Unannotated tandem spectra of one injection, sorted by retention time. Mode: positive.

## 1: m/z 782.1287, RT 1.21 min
144.0808 / 100
145.0839 / 10
161.1069 / 18
162.1128 / 2
622.0289 / 24
623.0319 / 3
624.0322 / 1

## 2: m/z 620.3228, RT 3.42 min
141.1016 / 10
156.0772 / 12
169.0968 / 8
289.9437 / 8
331.9541 / 12
351.9597 / 10
353.9551 / 6
393.9708 / 22
413.9768 / 12
415.9712 / 13
455.9882 / 16
457.9843 / 6
475.9942 / 24
477.9890 / 39
536.2781 / 7
540.0064 / 100
541.0123 / 10
558.0166 / 36

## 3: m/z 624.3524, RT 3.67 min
331.9541 / 1
351.9589 / 1
393.9695 / 2
413.9770 / 1
415.9744 / 2
455.9878 / 2
475.9944 / 3
477.9897 / 4
540.0062 / 10
541.0092 / 1
558.0176 / 4
622.0291 / 100

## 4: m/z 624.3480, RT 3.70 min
331.9552 / 1
393.9704 / 2
413.9765 / 1
415.9742 / 2
455.9893 / 2
475.9930 / 2
477.9899 / 4
540.0061 / 11
541.0121 / 1
558.0168 / 4
622.0290 / 100

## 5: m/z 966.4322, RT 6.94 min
184.0718 / 5
510.2632 / 6
568.3448 / 17
569.3372 / 6
846.3855 / 9
906.4146 / 18
907.4362 / 6
966.4304 / 100

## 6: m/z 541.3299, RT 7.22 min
104.1072 / 24
146.9822 / 13
184.0751 / 12
339.2897 / 18
441.2427 / 4
485.2639 / 100
486.2637 / 17
504.3489 / 4
538.3376 / 4

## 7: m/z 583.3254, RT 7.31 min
95.0881 / 3
98.9845 / 14
155.0105 / 100
156.0130 / 5
184.0729 / 37
185.0774 / 5
267.2697 / 6
317.0606 / 5
341.3065 / 27
342.3080 / 7
580.3516 / 3
581.3765 / 3

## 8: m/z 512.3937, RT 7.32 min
86.0971 / 4
87.1016 / 1
104.1070 / 26
105.1086 / 2
123.1188 / 1
125.0003 / 8
184.0733 / 100
185.0771 / 7
255.2316 / 2
258.1100 / 5
312.2861 / 4
327.2874 / 4
368.2906 / 3
369.2917 / 1
492.3452 / 5
509.3785 / 2
510.3580 / 21
512.3965 / 2

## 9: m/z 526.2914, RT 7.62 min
86.0964 / 3
104.1072 / 17
125.0012 / 6
167.9807 / 2
184.0730 / 100
185.0766 / 5
258.1103 / 4
341.3063 / 5
465.2236 / 2
465.2655 / 2
506.3574 / 8
507.3582 / 2
524.3710 / 31
526.2869 / 3

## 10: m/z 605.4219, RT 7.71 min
184.0744 / 32
487.2844 / 3
605.4256 / 100

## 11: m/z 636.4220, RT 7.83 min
86.0964 / 2
184.0739 / 100
185.0760 / 10
510.2945 / 4
636.4252 / 11

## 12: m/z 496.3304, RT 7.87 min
184.0749 / 7
496.3302 / 100

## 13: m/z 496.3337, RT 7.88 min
184.0738 / 6
355.3220 / 18
363.3414 / 5
496.3299 / 100

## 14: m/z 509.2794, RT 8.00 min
104.1065 / 10
125.0005 / 8
144.0813 / 5
181.0269 / 7
184.0725 / 19
453.2141 / 9
509.2807 / 100

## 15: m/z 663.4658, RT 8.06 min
124.9969 / 3
184.0721 / 33
663.4685 / 100

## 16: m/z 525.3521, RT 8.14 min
184.0743 / 10
525.3524 / 100

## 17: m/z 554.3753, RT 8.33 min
184.0728 / 8
299.1951 / 5
554.3724 / 100

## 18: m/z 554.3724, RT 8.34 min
86.0966 / 2
104.1082 / 3
184.0729 / 6
299.1982 / 9
552.4021 / 4
554.3739 / 100

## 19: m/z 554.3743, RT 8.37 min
184.0736 / 1
299.1965 / 2
340.3213 / 3
554.3729 / 100

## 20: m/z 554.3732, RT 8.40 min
340.3242 / 2
554.3722 / 100

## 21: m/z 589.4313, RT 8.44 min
587.5464 / 13
589.4291 / 100

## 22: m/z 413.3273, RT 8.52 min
411.3347 / 3
411.3742 / 26
413.3254 / 100

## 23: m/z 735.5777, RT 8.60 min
184.0734 / 55
185.0769 / 6
375.2271 / 6
379.2839 / 100
380.2864 / 19
381.2893 / 4
732.5869 / 2

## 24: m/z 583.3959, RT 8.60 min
558.0151 / 1
583.3942 / 100

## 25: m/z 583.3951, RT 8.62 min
583.3948 / 100

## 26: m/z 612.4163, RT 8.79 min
609.3696 / 3
612.4158 / 100

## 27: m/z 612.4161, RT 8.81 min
135.0016 / 1
612.4149 / 100

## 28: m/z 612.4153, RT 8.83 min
283.2786 / 1
331.2137 / 1
612.4149 / 100

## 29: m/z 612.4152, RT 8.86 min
301.2113 / 1
612.4153 / 100

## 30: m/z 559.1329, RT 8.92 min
559.0588 / 2
559.1327 / 100
559.4086 / 4

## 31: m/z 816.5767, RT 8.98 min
146.9824 / 13
184.0739 / 100
185.0753 / 5
207.9993 / 8
341.3097 / 4
611.5447 / 4
633.5163 / 5
757.5115 / 20
758.5150 / 10
759.5270 / 4
813.5403 / 4
814.5634 / 5
816.5876 / 28

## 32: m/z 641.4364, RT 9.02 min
641.4371 / 100

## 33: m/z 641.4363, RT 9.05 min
279.1558 / 1
641.4370 / 100

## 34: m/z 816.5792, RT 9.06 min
146.9802 / 7
184.0742 / 100
185.0772 / 6
629.5600 / 3
631.5740 / 3
757.5174 / 11
758.5286 / 7
759.5449 / 3
813.5580 / 3
814.5694 / 6
816.5874 / 13

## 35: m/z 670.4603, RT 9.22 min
184.0767 / 3
670.4584 / 100

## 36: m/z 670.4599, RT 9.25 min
184.0735 / 2
670.4598 / 100

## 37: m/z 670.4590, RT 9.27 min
184.0774 / 1
200.9521 / 1
670.4594 / 100

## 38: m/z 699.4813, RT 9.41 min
184.0744 / 3
699.4801 / 100

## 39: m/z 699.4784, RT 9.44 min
699.4790 / 100

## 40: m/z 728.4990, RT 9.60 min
184.0744 / 49
339.2934 / 18
340.2888 / 5
392.2928 / 7
728.5015 / 100

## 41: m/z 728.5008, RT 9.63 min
184.0727 / 16
339.2939 / 10
728.4993 / 100

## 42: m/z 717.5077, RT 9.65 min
184.0742 / 100
185.0749 / 6
255.1551 / 5
313.2036 / 5
331.2117 / 5
389.2566 / 10
429.2836 / 5
447.2940 / 15
505.3349 / 19
563.3736 / 6
575.4936 / 5
577.5107 / 5
679.4643 / 7

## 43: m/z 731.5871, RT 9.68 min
184.0731 / 26
185.0735 / 3
335.2547 / 4
336.2644 / 2
339.2928 / 7
340.2969 / 3
392.2976 / 2
728.5003 / 100
729.0016 / 77
729.5050 / 37
730.0058 / 16

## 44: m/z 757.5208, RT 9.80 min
86.0977 / 2
125.0002 / 3
184.0739 / 100
185.0778 / 7
304.2614 / 2
365.3071 / 3
402.2401 / 8
599.5011 / 2
615.5029 / 2
617.5162 / 2
619.4742 / 2
757.5199 / 48

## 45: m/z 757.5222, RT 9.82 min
184.0738 / 100
185.0777 / 6
481.2389 / 2
615.5048 / 2
616.5074 / 2
757.5207 / 66

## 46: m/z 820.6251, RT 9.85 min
146.9811 / 5
184.0734 / 100
185.0770 / 5
635.5262 / 4
759.5334 / 10
760.4838 / 5
761.4888 / 4
766.5757 / 9
818.6047 / 10
820.6173 / 6

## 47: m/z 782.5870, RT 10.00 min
86.0959 / 3
124.9990 / 3
146.9824 / 9
158.9607 / 3
184.0740 / 100
185.0803 / 3
226.9517 / 3
597.4506 / 3
599.4968 / 3
639.4913 / 7
641.5211 / 3
721.5223 / 4
780.5831 / 7
782.5853 / 6

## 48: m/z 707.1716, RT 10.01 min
268.2655 / 2
707.1724 / 100

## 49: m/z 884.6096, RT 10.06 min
707.4955 / 3
884.6102 / 100

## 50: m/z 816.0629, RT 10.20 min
124.9988 / 5
146.9827 / 3
184.0731 / 100
185.0769 / 3
207.9971 / 7
216.9239 / 3
631.5606 / 3
635.5356 / 3
757.5204 / 3
759.5340 / 5
812.5203 / 3
812.6229 / 4
813.5724 / 4
813.6312 / 4
816.0649 / 54

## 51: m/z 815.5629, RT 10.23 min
146.9822 / 6
184.0735 / 100
185.0759 / 6
208.0005 / 7
631.5619 / 3
759.5414 / 3
812.5331 / 5
812.6285 / 9
813.6160 / 6
815.5633 / 83

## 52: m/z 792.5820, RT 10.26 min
146.9826 / 22
184.0744 / 100
185.0754 / 6
186.0811 / 5
341.3079 / 5
385.2803 / 5
605.5557 / 28
606.5617 / 11
611.4688 / 21
733.5161 / 16
734.5212 / 16
735.4550 / 7
735.5154 / 10
792.5870 / 20

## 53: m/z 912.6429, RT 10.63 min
216.9218 / 4
912.6439 / 100

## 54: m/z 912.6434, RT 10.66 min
184.0753 / 2
200.9483 / 2
226.9521 / 2
336.9312 / 2
912.6420 / 100

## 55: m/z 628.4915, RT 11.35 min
90.9772 / 6
158.9653 / 15
226.9516 / 18
295.8926 / 5
560.5020 / 100
561.4601 / 13
561.5061 / 33
562.4546 / 6
562.5139 / 8

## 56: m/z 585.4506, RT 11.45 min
158.9617 / 5
216.9198 / 6
368.9536 / 6
529.3867 / 7
585.4499 / 100

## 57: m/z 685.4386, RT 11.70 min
685.4386 / 100

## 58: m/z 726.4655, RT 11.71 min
685.4390 / 100
686.4425 / 49
687.4463 / 11
688.4485 / 2

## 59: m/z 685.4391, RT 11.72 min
685.4389 / 100

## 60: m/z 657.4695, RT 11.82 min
90.9784 / 4
216.9211 / 3
226.9530 / 5
589.4815 / 100
590.4836 / 39
591.4910 / 11

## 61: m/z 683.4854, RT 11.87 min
90.9766 / 4
615.4983 / 100
616.5004 / 44
616.6063 / 3
617.5064 / 8

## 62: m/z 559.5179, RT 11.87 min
559.1326 / 4
559.5204 / 100

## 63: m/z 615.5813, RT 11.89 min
615.5021 / 11
615.5816 / 100

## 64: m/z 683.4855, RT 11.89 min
90.9767 / 5
216.9199 / 4
226.9513 / 7
615.4968 / 100
616.5005 / 43
617.5028 / 13

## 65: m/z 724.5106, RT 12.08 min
216.9234 / 5
226.9560 / 8
588.5336 / 100
589.5359 / 37
590.5414 / 7
685.4359 / 23
721.4897 / 5

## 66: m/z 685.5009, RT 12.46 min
90.9768 / 4
226.9525 / 4
617.5145 / 100
618.5190 / 51
619.5199 / 9

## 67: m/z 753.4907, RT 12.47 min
158.9663 / 5
617.5128 / 100
618.5182 / 40
619.5244 / 17
735.1556 / 5

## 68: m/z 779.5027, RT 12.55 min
90.9764 / 3
158.9652 / 3
643.5294 / 100
644.5323 / 41
645.5396 / 15

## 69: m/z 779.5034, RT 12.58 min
90.9769 / 4
158.9653 / 3
643.5282 / 100
644.5317 / 46
645.5333 / 10

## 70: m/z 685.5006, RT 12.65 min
90.9775 / 3
617.5131 / 100
618.5179 / 44
619.5201 / 8
683.4582 / 2

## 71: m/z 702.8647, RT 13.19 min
90.9758 / 7
158.9643 / 24
184.0766 / 3
226.9519 / 100
227.9548 / 3
228.9549 / 4
291.9081 / 4
294.9363 / 5
362.9257 / 14
430.9127 / 5

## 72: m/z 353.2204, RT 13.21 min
124.0875 / 24
148.0867 / 57
149.0912 / 5
172.0865 / 4
230.1409 / 100
231.1442 / 14
254.1411 / 8

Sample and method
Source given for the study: food metagenome
MS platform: maXis
Study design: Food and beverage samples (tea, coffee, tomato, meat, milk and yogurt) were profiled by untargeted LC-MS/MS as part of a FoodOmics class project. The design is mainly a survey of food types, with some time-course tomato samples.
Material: beef
Method: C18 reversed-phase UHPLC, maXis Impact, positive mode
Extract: ethanol
Dataset: Sytem wide MS class 2018 FoodOmics - Full
Tags: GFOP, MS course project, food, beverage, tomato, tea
